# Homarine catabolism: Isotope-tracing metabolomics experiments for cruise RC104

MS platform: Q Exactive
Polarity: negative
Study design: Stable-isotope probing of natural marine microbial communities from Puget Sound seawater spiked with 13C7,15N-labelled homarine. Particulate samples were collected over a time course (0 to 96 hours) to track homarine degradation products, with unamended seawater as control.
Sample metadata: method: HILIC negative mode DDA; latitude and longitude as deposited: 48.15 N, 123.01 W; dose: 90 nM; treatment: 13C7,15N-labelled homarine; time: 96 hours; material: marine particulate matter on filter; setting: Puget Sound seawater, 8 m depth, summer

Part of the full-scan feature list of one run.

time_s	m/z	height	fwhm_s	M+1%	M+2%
1329	235.121	1.4e4	29	-	-
1330	245.913	2.2e4	48	-	-
1330	82.048	1.9e4	44	-	-
1330	92.974	1.8e4	35	-	-
1330	193.972	1.7e4	155	-	-
1330	211.073	1.6e4	13	-	-
1330	146.046	1.6e4	10	-	-
1330	169.051	1.4e4	38	-	-
1330	164.065	1.4e4	24	-	-
1331	157.011	1.8e4	9	-	-
1331	271.900	1.8e4	8	-	-
1331	218.068	1.3e4	12	-	-
1332	199.169	1.6e4	11	-	-
1332	189.041	1.3e4	9	-	-
1334	96.019	1.7e4	13	-	-
1334	139.061	1.4e4	26	-	-
1334	181.072	1.4e4	38	-	-
1335	61.010	1.3e4	21	-	-
1337	157.010	2.1e4	19	-	-
1337	123.030	1.9e4	59	-	-
1337	168.077	1.9e4	46	-	-
1337	211.066	1.5e4	20	-	-
1339	196.062	1.8e4	16	-	-
1340	212.017	3.1e4	23	-	-
1340	221.067	1.3e4	11	-	-
1342	61.115	8.1e4	5	-	-
1342	141.000	7.2e4	54	-	-
1342	156.040	1.7e4	58	-	-
1342	229.915	1.4e4	17	-	-
1343	238.948	3.4e4	102	-	-
1343	112.998	1.9e4	18	-	-
1343	93.027	1.5e4	90	-	-
1343	151.069	1.5e4	15	-	-
1343	109.003	1.4e4	16	-	-
1344	106.048	2.0e4	46	-	-
1344	298.903	1.9e4	8	-	-
1344	215.993	1.9e4	92	-	-
1344	230.104	1.5e4	68	-	-
1344	185.046	1.4e4	44	-	-
1344	160.948	1.3e4	24	-	-
1347	83.032	1.4e4	12	-	-
1348	262.901	2.7e4	39	-	-
1350	61.036	2.6e4	23	-	-
1351	61.017	1.0e5	6	-	-
1351	61.115	2.6e4	12	-	-
1351	314.881	1.8e4	25	-	-
1351	322.918	1.4e4	20	-	-
1352	172.051	1.9e4	29	-	-
1353	212.017	3.2e4	46	-	-
1353	263.911	1.7e4	26	-	-
1355	202.073	6.1e4	14	-	-
1355	215.993	1.4e4	9	-	-
1355	163.070	1.4e4	16	-	-
1355	199.169	1.3e4	21	-	-
1356	107.060	2.0e4	41	-	-
1357	157.011	1.9e4	16	-	-
1358	61.115	1.0e5	9	-	-
1358	118.008	3.4e4	54	-	-
1360	160.051	6.3e4	57	-	-
1360	211.279	4.1e4	13	-	-
1361	209.067	1.5e4	16	-	-
1361	172.070	1.4e4	23	-	-
1362	212.131	3.1e4	13	-	-
1362	230.967	2.6e4	165	-	-
1362	212.026	1.5e4	40	-	-
1364	158.071	2.4e4	37	-	-
1364	220.083	2.3e4	18	-	-
1364	230.104	2.3e4	16	-	-
1364	225.089	2.3e4	36	-	-
1364	241.923	2.0e4	62	-	-
1364	108.032	1.9e4	19	-	-
1364	304.886	1.9e4	10	-	-
1364	132.029	1.3e4	8	-	-
1364	110.071	1.3e4	19	-	-
1365	254.912	1.8e4	20	-	-
1365	153.066	1.7e4	17	-	-
1365	155.999	1.5e4	8	-	-
1367	185.046	2.7e4	20	-	-
1367	169.051	2.3e4	21	-	-
1367	241.084	1.8e4	32	-	-
1367	196.062	1.7e4	23	-	-
1367	154.025	1.5e4	14	-	-
1367	131.060	1.4e4	12	-	-
1367	131.997	1.3e4	13	-	-
1369	148.062	1.6e4	49	-	-
1369	298.903	1.5e4	9	-	-
1369	257.947	1.4e4	39	-	-
1370	242.423	2.0e4	13	-	-
1370	61.003	1.7e4	54	-	-
1370	126.055	1.6e4	13	-	-
1370	96.027	1.5e4	26	-	-
1370	80.024	1.4e4	23	-	-
1370	262.911	1.4e4	17	-	-
1370	211.062	1.4e4	24	-	-
1371	106.016	2.1e4	16	-	-
1371	126.066	1.9e4	24	-	-
1371	93.018	1.7e4	32	-	-
1371	144.019	1.6e4	23	-	-
1373	210.078	2.2e4	47	-	-
1374	212.131	3.1e4	18	-	-
